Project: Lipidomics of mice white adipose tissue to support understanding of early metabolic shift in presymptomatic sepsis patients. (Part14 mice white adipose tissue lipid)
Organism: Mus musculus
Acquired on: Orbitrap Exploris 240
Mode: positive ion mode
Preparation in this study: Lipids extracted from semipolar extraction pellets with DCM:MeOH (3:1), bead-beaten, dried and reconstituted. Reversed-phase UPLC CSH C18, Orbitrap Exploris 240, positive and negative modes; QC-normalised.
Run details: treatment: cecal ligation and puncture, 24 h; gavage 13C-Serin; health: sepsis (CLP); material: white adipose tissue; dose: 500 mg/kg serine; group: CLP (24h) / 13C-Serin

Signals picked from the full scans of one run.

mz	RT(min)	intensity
523.098	1.98	2.1e6
525.095	1.98	6.5e5
568.157	1.98	5.6e5
568.191	2.01	3.7e6
570.191	2.01	1.3e6
224.063	2.02	3.3e6
227.022	2.02	2.8e6
225.061	2.02	2.6e6
503.107	2.02	2.6e6
268.978	2.02	1.2e6
388.394	2.02	8.0e5
285.009	2.03	2.1e6
267.000	2.03	1.3e6
207.033	2.03	1.1e6
429.089	2.03	9.6e5
626.214	2.03	7.5e5
569.193	2.04	1.9e6
482.324	2.04	1.6e6
581.189	2.04	1.4e6
227.451	2.04	1.3e6
299.350	2.04	1.0e6
226.042	2.04	9.8e5
250.038	2.04	8.1e5
248.059	2.05	2.2e6
574.431	2.06	1.7e6
523.324	2.06	1.3e6
518.369	2.07	2.8e6
496.421	2.07	1.2e6
892.440	2.07	7.6e5
547.403	2.07	6.2e5
546.400	2.08	1.0e6
321.242	2.09	8.0e5
568.158	2.09	6.0e5
540.123	2.10	1.1e6
523.097	2.10	9.9e5
614.143	2.11	1.3e6
597.116	2.11	8.5e5
616.142	2.11	4.4e5
480.157	2.11	3.8e5
452.395	2.13	6.6e5
